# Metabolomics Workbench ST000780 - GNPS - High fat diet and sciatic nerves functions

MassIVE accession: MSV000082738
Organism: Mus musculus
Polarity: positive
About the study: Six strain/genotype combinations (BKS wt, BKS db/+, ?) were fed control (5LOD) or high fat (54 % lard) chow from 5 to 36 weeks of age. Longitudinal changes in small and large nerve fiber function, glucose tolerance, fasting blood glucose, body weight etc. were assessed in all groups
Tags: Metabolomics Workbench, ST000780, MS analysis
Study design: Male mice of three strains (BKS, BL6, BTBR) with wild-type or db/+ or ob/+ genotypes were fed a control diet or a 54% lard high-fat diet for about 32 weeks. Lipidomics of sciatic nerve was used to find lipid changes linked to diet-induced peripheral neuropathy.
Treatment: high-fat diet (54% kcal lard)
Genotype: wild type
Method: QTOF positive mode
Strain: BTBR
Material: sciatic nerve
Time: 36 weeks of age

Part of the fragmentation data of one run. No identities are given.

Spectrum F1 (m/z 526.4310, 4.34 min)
89.0629 44; 133.0642 53; 133.0843 91; 177.0915 368; 177.1166 16; 195.0349 22; 227.2057 18; 327.2013 298; 341.3166 39; 387.9760 16; 508.3069 18; 509.3542 36; 509.3972 147; 526.4246 999

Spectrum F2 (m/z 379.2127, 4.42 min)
59.0630 108; 98.9748 205; 149.0230 949; 154.9330 193; 195.0373 106; 196.9470 266; 201.0535 117; 214.9539 999; 217.0192 345; 243.2101 440; 249.0723 152; 256.9616 171; 256.9892 132; 258.9460 111; 258.9693 432; 279.0923 333; 280.0947 645; 299.0050 95; 318.9102 98; 319.0010 350; 345.3147 352; 362.3355 275

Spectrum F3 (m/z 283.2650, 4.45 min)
81.0722 45; 96.9524 133; 102.9684 166; 114.9619 999; 116.9703 224; 162.9893 102; 163.0279 72; 171.0251 262; 180.9707 118; 195.0352 349; 196.0410 208; 223.0466 56; 227.0867 314; 265.2103 41

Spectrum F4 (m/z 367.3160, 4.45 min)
59.0625 165; 195.0329 129; 195.0544 54; 263.0199 62; 280.0980 64; 309.0414 247; 340.0995 106; 349.3004 43; 367.3200 999

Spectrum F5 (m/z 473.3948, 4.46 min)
59.0627 999; 116.9663 89; 195.0378 433; 237.0814 87; 279.0995 219; 413.2616 62; 473.3981 491

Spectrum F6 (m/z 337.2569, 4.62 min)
130.8963 69; 238.0836 889; 279.0922 999

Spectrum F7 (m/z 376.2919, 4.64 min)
57.0719 54; 71.0890 85; 95.0875 52; 99.1155 40; 123.1173 58; 165.1631 52; 256.9550 59; 256.9742 83; 267.2688 221; 285.2785 78; 315.9971 116; 341.3036 999; 359.3164 523; 374.2601 52; 376.2943 952

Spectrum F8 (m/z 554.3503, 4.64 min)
217.0170 999; 371.1002 40; 554.3531 243

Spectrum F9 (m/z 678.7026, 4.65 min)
304.3065 77; 305.3117 56; 321.3167 52; 322.3223 101; 323.3203 92; 324.3243 46; 338.3424 337; 339.3445 999; 340.3487 946; 341.0956 98; 341.3529 307

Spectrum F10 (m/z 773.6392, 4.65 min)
184.0733 88; 376.2928 140; 419.3098 92; 436.3101 999; 773.6353 857

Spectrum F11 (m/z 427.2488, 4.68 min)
88.0765 8; 164.9858 133; 179.0011 205; 180.9806 26; 194.9980 30; 247.0643 97; 261.0793 41; 263.0643 15; 265.0768 13; 329.1423 26; 410.3291 8; 427.2508 999

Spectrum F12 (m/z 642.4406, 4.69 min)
119.0864 252; 385.2960 47; 625.4099 999; 642.4357 399

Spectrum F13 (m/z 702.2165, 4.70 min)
207.0334 39; 223.0645 190; 267.0005 138; 281.0516 266; 297.0850 103; 341.0197 310; 355.0702 583; 360.3222 32; 371.1023 645; 429.0887 417; 445.1168 417; 503.1085 42; 519.1345 45; 667.1805 151; 702.2163 999

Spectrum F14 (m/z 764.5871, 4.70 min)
88.0752 54; 155.1126 57; 184.0740 62; 282.2776 128; 303.3238 66; 321.3165 150; 338.3429 999; 360.3235 72; 426.3969 52; 426.4177 79; 427.0133 288; 427.2534 829; 427.3326 110; 579.4866 385; 579.5117 605; 579.5320 92; 702.2896 101; 704.3969 81; 706.5242 61; 746.4903 229; 746.5185 104; 747.5319 83

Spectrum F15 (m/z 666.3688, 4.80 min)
509.1869 111; 565.2472 68; 621.3101 853; 666.3687 999

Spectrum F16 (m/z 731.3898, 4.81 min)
89.0598 39; 111.0921 792; 184.0725 543; 339.2857 112; 340.2947 53; 393.2932 52; 643.3050 94; 731.3868 999

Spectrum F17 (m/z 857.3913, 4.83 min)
195.0362 207; 237.0834 999; 671.5023 43; 672.5089 344; 857.3885 472

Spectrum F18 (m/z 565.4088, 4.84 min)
223.0510 255; 271.2048 69; 279.1158 155; 335.1771 64; 397.0605 63; 413.3292 50; 431.3395 44; 453.1211 310; 509.1837 999

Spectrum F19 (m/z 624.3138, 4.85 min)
223.0525 29; 225.0591 18; 272.2136 20; 279.1199 18; 280.1205 22; 281.1190 15; 282.1188 13; 335.1770 10; 336.1762 26; 337.1850 26; 338.1822 12; 338.1913 15; 434.1685 11; 435.1631 12; 455.1252 30; 456.1403 59; 510.1859 20; 511.1939 143; 512.1949 183; 567.2535 50; 568.2587 129; 624.3205 999

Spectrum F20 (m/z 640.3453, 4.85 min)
454.1264 46; 455.1300 57; 510.1891 139; 511.1919 244; 566.2515 68; 567.2548 227; 622.3124 60; 623.3157 999; 640.3439 164

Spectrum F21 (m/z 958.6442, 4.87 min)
338.3402 42; 509.1823 104; 565.2459 105; 621.3096 999; 958.6407 534

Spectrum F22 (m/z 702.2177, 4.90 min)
207.0308 35; 223.0635 151; 266.9995 123; 281.0513 207; 297.0809 105; 341.0186 306; 355.0685 646; 359.0280 34; 371.1013 614; 429.0850 410; 445.1187 462; 463.1290 28; 503.1035 33; 519.1407 36; 643.2897 678; 644.2943 431; 651.1496 31; 667.1428 31; 667.1780 94; 685.1981 37; 702.2117 999

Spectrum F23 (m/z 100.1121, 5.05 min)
55.0571 999; 83.0875 693; 100.1149 507

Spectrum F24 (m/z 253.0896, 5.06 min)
59.0627 437; 116.9682 677; 134.9778 64; 195.0364 999; 253.0910 116

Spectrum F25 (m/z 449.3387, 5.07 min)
59.0630 999; 116.9701 303; 195.0403 269; 246.8398 54; 254.0965 55; 255.0031 291; 260.8153 70; 273.0150 62; 304.8842 45; 346.9313 80; 362.8911 66; 367.2745 49; 368.3470 220; 372.9729 50; 388.9711 68; 388.9905 119; 408.3754 168; 431.0222 161; 431.0488 89; 449.3327 523

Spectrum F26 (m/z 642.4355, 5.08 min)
105.0697 170; 385.2922 193; 505.3511 93; 519.3326 110; 625.4058 999; 642.4341 631

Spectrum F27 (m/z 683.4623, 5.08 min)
59.0630 92; 195.0352 12; 383.2425 21; 384.2449 139; 488.9250 12; 493.4150 18; 494.3952 145; 545.2893 25; 591.4310 7; 623.3151 60; 623.3412 22; 683.4577 999

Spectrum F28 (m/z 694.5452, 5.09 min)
119.0856 43; 458.4229 128; 579.5334 643; 677.4428 289; 694.5355 999

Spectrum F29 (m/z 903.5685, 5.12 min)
623.5020 123; 624.5040 424; 625.5084 436; 626.5134 999; 886.5421 258; 903.5705 259

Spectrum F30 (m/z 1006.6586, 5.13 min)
259.1735 30; 365.9497 34; 415.1745 21; 487.1949 41; 527.3026 30; 543.2528 20; 599.3129 43; 635.2526 45; 653.2455 32; 653.2672 105; 691.3091 28; 706.2380 20; 709.3189 73; 709.3400 29; 765.3818 76; 765.4048 27; 821.4398 132; 844.5152 17; 877.5060 37; 944.4656 202; 946.4909 18; 1006.6649 999
